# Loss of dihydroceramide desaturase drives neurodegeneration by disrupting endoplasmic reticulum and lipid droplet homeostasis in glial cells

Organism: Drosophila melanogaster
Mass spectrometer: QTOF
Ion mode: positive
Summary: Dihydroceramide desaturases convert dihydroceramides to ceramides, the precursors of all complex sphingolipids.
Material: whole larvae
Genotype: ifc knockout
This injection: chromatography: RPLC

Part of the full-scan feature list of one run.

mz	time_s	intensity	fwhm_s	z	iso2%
432.238	142	4.5e4	4	1	5
415.212	142	4.3e4	4	1	5
516.332	142	3.0e4	4	1	7
502.316	142	1.8e4	5	1	9
453.168	142	1.3e4	5	1	14
459.249	143	1.1e4	4	1	-
130.050	143	2.0e4	35	-	-
383.302	146	1.4e4	4	1	5
388.307	147	2.2e5	4	1	4
352.260	147	1.6e4	5	1	-
249.206	150	1.4e4	4	1	-
370.296	155	3.2e5	11	1	3
402.215	155	1.3e4	5	-	-
364.260	155	3.9e6	6	1	3
386.242	155	2.2e4	5	1	5
172.170	155	1.1e4	4	1	-
219.188	156	7.9e4	4	1	1
320.308	156	2.0e4	5	1	4
750.445	156	1.4e4	4	1	13
316.212	156	7.7e4	4	1	3
260.259	157	3.3e4	5	1	-
414.322	162	6.5e4	5	1	5
304.300	162	3.0e4	4	1	4
358.296	164	1.0e5	4	1	4
113.060	166	1.6e4	5	1	-
390.275	166	1.8e4	5	1	6
175.119	167	2.2e4	25	-	-
102.177	169	1.2e5	21	-	-
130.050	173	1.8e4	41	-	-
378.275	176	2.9e4	12	1	-
385.318	180	2.6e4	5	1	5
364.210	182	1.5e4	4	1	-
366.276	183	1.8e5	5	1	3
342.228	183	9.4e4	5	1	3
330.228	184	3.1e4	5	1	3
356.244	185	8.5e4	5	1	4
378.225	185	2.7e4	5	1	5
394.199	185	1.5e4	5	1	11
457.364	185	1.3e4	5	1	6
629.510	185	5.4e4	4	1	8
400.281	185	1.3e4	5	1	-
274.275	186	6.9e5	5	1	2
256.264	186	7.9e4	5	1	2
102.177	189	1.2e5	7	-	-
422.327	189	1.2e4	5	1	5
346.223	190	1.1e4	5	1	-
457.278	193	2.6e5	5	1	4
473.252	193	1.1e5	5	1	10
479.333	193	5.3e4	5	1	5
157.086	193	1.4e4	5	1	-
452.323	193	2.8e6	4	1	4
435.296	193	1.5e5	4	1	4
536.416	193	1.3e5	5	1	6
522.401	193	1.0e5	5	1	5
317.196	193	5.6e4	4	1	3
493.349	193	3.5e4	6	1	-
155.070	193	3.0e4	4	-	-
508.384	193	2.2e4	6	1	6
273.170	193	2.2e4	4	1	4
145.122	193	2.0e4	5	1	-
217.108	193	1.9e4	4	1	-
468.309	193	1.4e4	5	1	6
429.369	194	2.8e4	6	1	-
163.133	194	2.1e4	5	1	-
255.159	194	1.7e4	5	1	-
89.060	194	1.4e4	4	-	-
356.244	194	3.5e5	5	1	3
378.226	194	1.3e5	5	1	3
733.461	194	4.9e4	3	1	11
457.364	194	3.5e4	6	1	5
84.044	194	1.4e4	14	-	-
471.307	194	1.2e4	5	1	-
394.199	195	6.3e4	5	1	10
400.281	195	1.9e4	6	1	7
372.312	195	2.6e6	5	1	3
313.238	195	1.5e4	5	1	-
371.327	202	2.3e4	5	-	-
392.291	202	5.6e4	5	1	-
300.290	205	1.4e4	5	1	-
103.955	205	1.3e4	238	-	-
102.177	207	1.3e5	20	-	-
416.337	207	8.2e4	5	1	5
380.291	208	2.4e4	5	1	4
468.309	209	1.4e5	5	1	4
113.060	211	9.9e3	4	1	-
494.325	212	9.4e4	5	1	5
398.327	214	1.2e6	5	1	4
796.542	218	1.1e4	5	1	16
426.262	220	2.1e4	5	1	4
752.515	221	1.7e4	5	1	14
344.244	223	3.1e5	5	1	3
366.226	223	8.0e4	4	1	3
709.465	223	2.9e4	3	1	11
382.199	223	2.7e4	5	1	10
386.327	223	1.1e4	6	1	-
134.045	223	1.4e4	5	1	-
388.281	223	1.3e4	4	1	-
288.290	224	1.3e4	5	1	-
708.489	225	2.6e4	5	-	-
452.278	225	1.1e4	5	1	-
368.292	227	1.1e4	5	1	-
267.172	227	1.3e4	5	1	4
494.325	229	3.1e5	5	1	4
664.463	229	3.5e4	5	1	11
620.437	232	4.8e4	5	1	8
176.971	233	2.4e4	324	-	-
332.332	233	2.4e4	6	1	4
442.353	233	2.2e4	6	1	6
576.411	237	5.4e4	5	1	8
386.327	238	2.7e4	5	1	6
358.260	239	2.3e5	5	1	3
380.241	239	1.1e5	5	1	4
520.340	239	5.3e4	5	1	6
396.215	239	4.0e4	5	1	12
459.379	239	3.5e4	5	1	5
737.492	239	2.8e4	4	1	13
402.296	239	2.3e4	5	1	5
445.364	239	1.0e4	5	1	6
84.044	239	1.1e4	7	-	-
149.024	240	1.7e4	7	1	-
424.343	241	1.7e5	5	1	4
532.385	241	6.0e4	5	1	6
452.277	241	4.0e4	5	1	5
488.358	246	5.8e4	5	1	6
444.332	251	5.1e4	5	1	4
141.113	254	2.0e4	532	-	-
400.306	255	3.6e4	5	1	4
520.340	257	7.7e4	5	1	6
398.327	258	9.8e3	7	-	-
356.280	259	1.4e4	5	1	-
384.275	266	3.9e4	5	1	4
422.230	266	1.1e4	6	1	13
406.257	266	2.2e4	5	1	5
121.051	270	3.0e4	495	-	-
478.293	272	1.7e4	6	1	6
284.331	274	1.3e4	7	-	-
302.306	277	1.9e4	6	1	-
581.308	279	1.3e4	6	1	7
400.342	280	1.5e4	7	1	6
496.340	289	1.4e4	6	1	6
457.401	292	3.2e5	7	1	4
400.343	292	1.3e6	7	1	3
399.358	304	1.6e4	6	-	-
454.293	307	1.1e4	6	1	6
496.341	315	2.3e5	6	1	5
328.321	317	1.1e4	6	1	-
522.356	318	5.2e4	6	1	5
426.359	319	6.2e5	7	1	5
776.573	329	1.2e4	5	1	11
454.293	333	1.3e5	6	1	4
732.547	334	1.4e4	6	1	12
480.309	337	1.9e4	6	1	5
688.520	339	1.8e4	6	1	10
522.356	342	1.3e5	6	1	6
644.494	346	1.9e4	6	1	10
600.468	351	2.0e4	6	1	7
556.442	357	1.8e4	6	1	-
386.290	359	1.8e4	6	1	5
439.390	359	3.4e4	7	1	5
480.309	361	6.4e4	6	1	4
543.343	364	2.7e4	6	-	-
512.416	364	1.8e4	5	1	8
502.317	365	2.5e5	5	1	6
485.290	365	1.1e5	5	1	6
586.411	365	1.1e5	6	1	7
572.395	365	6.5e4	6	1	7
529.328	365	4.7e4	6	1	7
558.379	365	3.1e4	5	1	8
544.357	365	1.7e4	6	1	-
507.272	365	2.0e4	6	1	8
523.246	366	2.7e4	6	1	12
468.390	370	1.8e4	5	1	6
424.364	377	1.7e4	6	1	-
380.337	385	2.3e4	6	1	5
412.306	391	1.5e4	6	1	-
336.312	392	2.0e4	6	1	4
319.285	392	9.8e3	6	1	-
275.259	399	1.3e4	6	1	-
428.374	424	1.8e5	7	1	-
489.336	435	1.2e4	6	1	11
511.318	435	1.9e4	6	1	9
524.371	455	1.0e4	7	1	10
654.332	460	1.2e5	5	1	8
738.426	460	6.3e4	6	1	10
637.305	460	3.6e4	5	1	8
724.410	460	2.5e4	6	1	11
681.343	460	1.8e4	6	1	10
659.287	460	1.5e4	6	1	8
675.261	460	1.1e4	5	1	13
85.101	477	1.0e4	682	-	-
282.279	508	1.1e4	11	1	-
353.267	518	1.3e4	6	1	5
691.530	519	1.6e4	4	1	10
554.176	553	1.4e4	5	1	33
456.405	566	4.7e4	8	1	6
1598.554	627	1.7e4	7	2	-
741.639	665	1.6e4	6	-	-
763.566	665	1.2e4	6	1	18
747.593	665	6.6e4	6	1	10
381.298	665	4.6e4	7	1	4
376.342	665	3.0e4	6	1	-
746.595	665	1.5e4	6	-	-
739.605	665	1.1e4	7	1	-
742.637	666	7.6e4	6	1	11
359.316	666	2.9e4	6	1	-
628.195	682	1.4e4	6	1	46
648.460	696	1.1e4	8	1	-
674.475	727	2.1e4	7	1	10
674.476	743	2.5e4	6	1	11
722.432	748	1.1e5	6	1	11
708.415	748	4.2e4	6	1	10
638.337	748	2.4e4	5	1	9
643.292	748	2.0e4	6	1	9
621.311	748	1.6e4	6	1	11
659.266	748	1.3e4	6	1	13
650.476	763	7.9e4	7	1	8
848.528	775	1.1e4	6	1	14
338.343	778	1.8e5	7	1	3
676.492	781	1.4e5	15	1	8
698.473	782	1.0e4	15	1	12
702.213	791	1.2e4	5	1	46
521.456	801	2.3e4	7	1	10
676.492	806	2.5e5	7	1	8
702.508	807	1.8e5	8	1	9
698.473	807	3.1e4	6	1	9
724.489	807	2.3e4	7	1	11
664.492	815	2.2e4	7	1	10
547.473	816	6.1e4	6	1	9
829.484	816	2.9e4	6	1	13
824.529	817	3.3e4	6	1	14
807.502	817	2.7e4	6	1	14
634.444	819	1.1e4	15	1	-
724.489	820	6.2e4	6	1	10
740.463	820	1.2e4	6	1	18
702.509	821	4.1e5	8	1	9
690.507	830	5.6e4	8	1	10
634.444	835	1.4e4	6	1	-
728.523	835	1.3e5	16	1	10
750.504	836	1.6e4	14	1	12
503.371	836	1.9e4	7	1	9
833.518	837	2.6e4	6	1	16
519.345	837	1.1e4	8	1	16
850.544	837	4.2e4	6	1	13
573.488	837	4.0e4	6	1	9
855.499	837	2.6e4	6	1	15
547.472	842	1.1e4	6	1	9
736.512	843	9.8e3	6	1	-
130.109	843	4.5e4	335	-	-
754.540	850	2.6e5	6	1	11
776.520	850	3.0e4	6	1	12
503.371	851	1.8e4	7	1	9
519.345	851	1.2e4	7	1	13
716.523	852	3.5e4	9	1	11
102.177	857	2.5e5	645	-	-
89.115	857	3.9e4	691	-	-
678.508	862	1.7e5	7	1	8
700.489	862	2.2e4	6	1	-
762.528	862	1.1e4	6	1	-
686.476	863	1.7e4	7	1	-
876.560	865	2.9e4	6	1	15
599.504	865	2.1e4	6	1	12
881.515	865	1.8e4	6	1	17
859.533	865	1.5e4	6	1	18
529.387	867	1.1e4	7	1	12
780.554	870	9.0e4	7	1	12
479.371	872	3.2e4	4	1	6
802.536	872	1.4e4	6	1	14
726.506	875	5.8e5	9	1	9
742.480	875	9.1e4	10	1	16
784.509	875	1.5e4	7	1	16
474.416	875	1.4e4	6	1	7
727.007	876	3.0e4	9	-	-
1430.020	876	3.0e4	6	1	39
704.525	876	7.6e6	7	1	10
712.492	876	7.3e4	6	1	11
1408.039	876	6.2e4	5	1	34
1078.263	876	2.2e4	6	2	-
715.514	877	2.0e4	6	2	-
794.492	879	3.3e4	10	1	-
811.481	880	1.3e4	11	1	-
762.576	881	1.7e4	12	1	-
130.109	883	3.8e4	6	-	-
837.495	886	1.2e4	3	1	-
820.507	886	3.0e4	4	1	12
753.023	887	2.8e4	14	-	-
1117.788	888	3.0e4	11	2	-
741.529	888	2.1e4	11	-	-
1482.051	889	3.8e4	9	1	42
1482.553	889	1.6e4	8	2	-
730.542	890	1.1e7	12	1	14
1460.071	890	2.0e5	5	1	39
1471.054	890	1.1e4	7	2	-
742.031	890	1.7e4	10	1	-
1118.791	890	1.0e4	11	-	-
549.488	891	6.6e4	6	1	8
809.517	891	2.2e4	7	1	16
826.544	891	2.0e4	6	1	13
1117.287	892	2.2e4	11	-	-
692.523	893	1.8e4	11	1	-
768.495	895	8.4e4	15	1	17
752.522	895	6.5e5	15	1	10
738.507	895	3.1e4	6	1	-
500.431	896	7.7e4	6	1	6
742.536	896	2.1e4	15	1	-
465.394	896	2.0e4	6	1	7
257.212	896	1.3e4	6	1	-
505.387	897	5.6e4	6	1	7
788.591	897	1.8e4	18	1	-
521.360	897	1.3e4	6	1	14
734.497	901	1.3e4	7	1	-
704.524	901	4.3e5	7	1	10
575.504	902	8.8e4	13	1	8
726.505	902	4.6e4	7	1	-
835.533	902	3.8e4	13	1	-
852.560	902	4.7e4	13	1	16
857.515	902	2.7e4	7	1	14
662.477	903	3.4e5	7	1	8
102.177	903	1.9e5	14	-	-
684.458	903	4.7e4	6	1	10
744.553	903	2.5e4	6	1	14
505.387	906	3.8e4	10	1	8
768.552	906	1.7e4	9	1	-
692.522	906	1.6e4	8	1	12
846.523	907	1.6e4	8	1	14
794.510	907	6.5e4	10	1	18
779.039	907	1.9e4	7	-	-
778.538	908	5.3e5	9	1	11
465.394	908	2.1e4	6	1	6
1156.310	908	1.2e4	5	2	-
756.557	909	8.8e6	8	1	12
500.432	909	6.5e4	7	1	6
257.211	909	2.6e4	7	1	-
1534.082	909	1.2e4	5	1	46
1512.101	909	5.7e4	5	1	42
760.564	910	4.4e4	4	-	-
814.607	910	1.7e4	10	1	17
760.514	912	1.3e5	6	1	11
782.495	912	1.5e4	6	1	14
1444.036	914	1.3e4	6	1	41
549.487	915	2.5e4	6	1	-
738.528	915	1.7e4	6	1	-
726.447	915	1.1e4	8	1	17
688.492	916	1.3e6	6	1	9
710.474	916	1.1e5	7	1	10
1375.975	916	2.5e4	5	1	35
547.472	916	2.4e4	6	1	-
789.611	916	1.4e4	7	1	15
283.227	917	1.0e5	6	1	3
491.410	917	7.2e4	6	1	7
509.420	917	1.5e4	6	1	8
526.448	917	4.9e5	6	1	6
531.403	917	2.7e5	6	-	-
610.541	917	1.1e4	7	-	-
635.512	918	3.2e4	6	1	9
718.540	919	5.9e5	6	1	10
601.520	920	9.9e4	6	1	9
878.576	920	9.8e4	6	1	14
861.549	920	6.3e4	6	1	14
740.521	920	4.2e4	7	1	12
883.531	920	3.6e4	6	1	17
488.431	921	1.2e4	6	1	9
493.387	922	3.3e4	5	1	6
770.569	922	1.6e4	7	1	15
764.544	925	1.7e4	13	1	-
575.503	925	1.5e4	14	1	11
804.553	926	2.4e5	6	1	11
820.525	926	2.4e4	6	1	21
782.571	927	2.1e6	10	1	13
662.475	928	1.0e4	6	1	14
491.410	928	9.5e4	6	1	7
526.448	930	5.9e5	6	1	6
531.403	930	4.9e5	8	1	6
283.228	930	1.7e5	6	1	2
786.529	930	1.0e5	6	1	12
547.376	930	9.9e4	8	1	13
1039.815	930	2.9e4	6	1	25
509.420	930	2.1e4	7	1	-
808.510	930	1.6e4	6	1	14
484.472	930	1.1e4	6	1	7
610.543	930	1.6e4	7	1	12
516.427	930	1.4e4	29	-	-
744.556	932	4.2e5	9	1	11
766.537	932	3.8e4	10	1	13
714.508	934	1.2e6	6	1	10
815.627	934	1.4e4	6	1	18
736.490	935	1.4e5	6	1	10
1428.006	935	1.9e4	5	1	37
752.462	935	1.7e4	5	1	20
573.488	935	1.5e4	6	1	-
379.336	935	1.7e4	5	1	-
696.539	937	1.9e4	5	1	14
758.471	937	1.5e4	9	1	-
491.410	939	7.1e4	6	1	8
519.402	940	8.0e4	7	1	7
514.447	940	5.2e4	6	1	-
479.410	940	1.3e4	7	1	-
509.420	941	1.5e4	7	1	9
1027.814	941	1.3e4	7	1	27
790.559	941	1.4e4	6	1	-
526.448	942	2.8e5	6	1	6
